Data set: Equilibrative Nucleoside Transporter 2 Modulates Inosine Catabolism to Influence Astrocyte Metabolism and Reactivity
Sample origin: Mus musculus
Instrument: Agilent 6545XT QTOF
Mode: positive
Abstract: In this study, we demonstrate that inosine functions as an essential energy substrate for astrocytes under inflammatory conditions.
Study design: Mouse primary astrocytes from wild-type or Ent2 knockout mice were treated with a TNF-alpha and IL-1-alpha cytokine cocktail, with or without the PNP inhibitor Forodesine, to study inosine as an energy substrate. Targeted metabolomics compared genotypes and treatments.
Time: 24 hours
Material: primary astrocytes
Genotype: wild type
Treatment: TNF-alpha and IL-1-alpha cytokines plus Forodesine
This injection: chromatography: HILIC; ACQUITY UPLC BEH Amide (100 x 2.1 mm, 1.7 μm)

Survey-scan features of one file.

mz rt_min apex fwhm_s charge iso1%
324.829 3.93 3.5e2 4 - -
284.837 3.93 3.4e2 6 - -
422.749 3.93 3.2e2 11 - -
170.092 3.94 5.3e2 7 - -
420.750 3.95 8.8e2 12 - -
340.803 3.95 3.7e2 9 - -
162.113 3.96 6.4e2 9 - -
241.154 3.96 5.1e2 7 - -
99.099 3.96 4.1e2 10 - -
96.069 3.97 4.6e2 7 - -
202.179 3.97 3.0e2 6 - -
244.969 3.98 4.4e2 6 - -
165.054 3.99 3.7e2 7 - -
207.014 4.00 3.3e2 3 - -
56.049 4.01 1.4e3 4 - -
156.102 4.01 6.6e2 4 - -
124.087 4.01 6.2e2 9 - -
85.028 4.01 5.7e2 6 - -
101.071 4.01 5.6e2 5 - -
147.077 4.01 4.8e2 4 - -
186.197 4.01 3.8e2 12 - -
109.076 4.01 3.5e2 6 - -
134.027 4.02 1.1e3 6 - -
222.988 4.02 3.8e2 5 - -
300.811 4.02 3.5e2 9 - -
90.055 4.02 3.3e2 7 - -
250.074 4.03 4.6e2 4 - -
314.786 4.03 3.6e2 9 - -
69.034 4.04 7.0e2 4 - -
88.021 4.04 6.1e2 7 - -
128.126 4.04 4.7e2 13 - -
261.174 4.04 2.8e2 4 - -
159.168 4.04 2.7e2 7 - -
104.071 4.04 5.0e2 3 - -
95.060 4.04 4.2e2 10 - -
70.065 4.04 3.5e2 3 - -
225.132 4.04 3.5e2 4 - -
356.778 4.04 3.3e2 8 - -
153.138 4.05 3.6e2 6 - -
194.117 4.06 3.6e2 11 - -
101.060 4.08 1.1e3 6 - -
214.948 4.09 1.2e3 7 - -
161.137 4.09 1.0e3 7 - -
387.124 4.09 3.4e2 8 - -
545.180 4.10 4.1e2 4 - -
402.038 4.11 6.5e2 7 - -
62.964 4.11 5.0e2 5 - -
268.878 4.11 4.7e2 6 - -
286.212 4.11 4.1e2 8 - -
561.153 4.12 6.8e2 5 - -
306.088 4.12 6.2e2 6 - -
207.206 4.12 6.0e2 4 - -
71.073 4.12 5.9e2 6 - -
657.140 4.12 4.5e2 4 - -
60.081 4.12 3.7e2 5 - -
627.172 4.12 3.5e2 5 - -
399.043 4.13 1.4e3 7 - -
403.134 4.13 1.0e3 7 - -
80.974 4.13 1.0e3 6 - -
522.201 4.13 8.1e2 5 - -
252.904 4.13 6.6e2 6 - -
321.066 4.13 4.5e2 5 - -
336.087 4.14 1.4e3 7 - -
240.100 4.14 1.2e3 6 - -
426.112 4.14 1.1e3 7 - -
441.089 4.14 7.5e2 7 - -
262.104 4.14 6.1e2 5 - -
383.068 4.14 4.8e2 6 - -
340.966 4.14 3.7e2 4 - -
344.073 4.14 4.8e2 4 - -
368.108 4.14 3.7e2 3 - -
269.233 4.18 4.3e2 14 - -
136.062 4.18 2.9e2 5 - -
353.170 4.19 5.1e2 3 - -
102.091 4.20 7.0e2 4 - -
100.075 4.20 5.5e2 5 - -
55.054 4.20 5.3e2 20 - -
429.239 4.20 4.3e2 8 - -
56.050 4.20 2.9e2 5 - -
200.912 4.21 3.9e2 3 - -
244.902 4.22 7.9e2 3 - -
124.087 4.22 7.6e2 26 - -
228.927 4.22 7.0e2 4 - -
437.302 4.22 4.5e2 10 - -
96.081 4.23 7.3e2 77 - -
109.076 4.24 3.7e2 10 - -
238.044 4.24 3.5e2 4 - -
186.197 4.24 4.3e2 20 - -
165.054 4.24 3.2e2 19 - -
465.333 4.24 3.0e2 6 - -
159.077 4.24 2.8e2 3 - -
576.064 4.25 1.1e3 4 - -
261.054 4.25 6.5e2 3 - -
113.071 4.26 3.9e2 5 - -
140.125 4.26 3.5e2 7 - -
169.133 4.26 3.4e2 5 - -
291.974 4.27 1.0e3 6 - -
195.003 4.27 6.5e2 6 - -
276.000 4.27 6.4e2 5 - -
116.107 4.27 4.6e2 9 - -
332.146 4.28 3.7e2 4 - -
95.086 4.28 3.0e2 6 - -
310.176 4.28 3.0e2 2 - -
156.149 4.29 3.2e2 8 - -
75.092 4.29 3.2e2 3 - -
162.113 4.29 3.2e2 9 - -
91.054 4.29 2.7e2 4 - -
556.216 4.29 5.1e2 3 - -
135.044 4.29 2.8e2 5 - -
406.210 4.29 2.6e2 3 - -
130.142 4.30 1.5e3 74 - -
111.077 4.30 3.2e2 12 - -
99.099 4.31 5.6e2 68 - -
152.070 4.31 3.3e2 3 - -
300.811 4.31 3.3e2 14 - -
476.716 4.31 3.0e2 9 - -
223.977 4.31 2.7e2 4 - -
405.208 4.33 1.4e3 6 - -
322.106 4.33 7.2e2 4 - -
176.037 4.34 4.8e2 4 - -
103.955 4.34 3.3e2 7 - -
314.786 4.34 4.5e2 19 - -
354.779 4.35 7.9e2 23 - -
128.126 4.35 5.8e2 59 - -
436.725 4.35 5.8e2 15 - -
588.189 4.38 5.5e2 6 - -
288.118 4.39 3.2e2 2 - -
73.085 4.39 7.6e2 59 - -
100.040 4.39 3.6e2 3 - -
381.079 4.40 9.4e2 5 - -
370.752 4.40 4.2e2 11 - -
156.149 4.40 3.2e2 7 - -
85.028 4.40 2.9e2 3 - -
404.776 4.42 6.0e2 13 - -
122.096 4.42 2.9e2 4 - -
110.096 4.43 1.2e3 58 - -
322.831 4.43 3.7e2 14 - -
125.071 4.45 3.9e2 6 - -
91.054 4.45 3.9e2 7 - -
269.233 4.46 3.3e2 5 - -
75.092 4.48 3.2e2 3 - -
215.139 4.48 5.8e2 7 - -
290.134 4.48 5.6e2 4 - -
140.126 4.48 2.6e2 4 - -
262.128 4.49 1.1e3 4 - -
348.068 4.49 1.1e3 3 - -
499.010 4.49 8.6e2 3 - -
392.057 4.49 8.1e2 3 - -
483.036 4.49 7.8e2 3 - -
219.025 4.49 7.6e2 3 - -
294.057 4.49 6.0e2 3 - -
142.142 4.49 5.8e2 70 - -
536.965 4.49 5.0e2 3 - -
520.992 4.49 4.6e2 3 - -
308.091 4.50 4.2e2 2 - -
481.021 4.51 6.4e2 4 - -
496.996 4.51 6.1e2 4 - -
292.042 4.51 4.6e2 3 - -
296.116 4.52 7.4e2 6 - -
131.034 4.52 5.0e2 4 - -
518.977 4.52 4.6e2 3 - -
241.130 4.53 1.2e3 5 - -
192.024 4.53 3.8e2 3 - -
446.935 4.53 1.0e3 3 - -
229.979 4.53 9.6e2 4 - -
207.998 4.53 8.9e2 4 - -
468.918 4.53 8.1e2 4 - -
57.034 4.53 5.2e2 4 - -
263.925 4.53 4.9e2 3 - -
653.925 4.53 4.3e2 2 - -
259.113 4.53 4.3e2 4 - -
121.101 4.53 3.6e2 8 - -
170.092 4.53 3.6e2 3 - -
484.891 4.53 3.2e2 3 - -
430.962 4.54 1.4e3 3 - -
414.988 4.54 7.5e2 3 - -
452.944 4.54 6.9e2 4 - -
113.023 4.54 6.5e2 3 - -
637.951 4.54 5.4e2 3 - -
436.970 4.54 3.1e2 2 - -
675.907 4.54 3.0e2 2 - -
429.239 4.55 4.3e2 11 - -
247.952 4.55 3.5e2 3 - -
465.333 4.56 3.0e2 17 - -
177.124 4.56 3.0e2 3 - -
112.099 4.57 1.3e3 7 - -
100.076 4.57 6.7e2 15 - -
139.075 4.58 2.9e2 5 - -
298.813 4.59 5.9e2 3 - -
282.838 4.59 4.0e2 3 - -
109.101 4.59 2.8e2 3 - -
162.899 4.60 5.0e2 2 - -
338.805 4.60 3.9e2 2 - -
83.050 4.61 4.0e2 11 - -
287.905 4.61 3.6e2 4 - -
157.169 4.61 2.7e2 4 - -
159.149 4.62 3.6e2 7 - -
90.110 4.62 2.5e2 3 - -
135.044 4.63 2.8e2 3 - -
247.912 4.63 1.4e3 4 - -
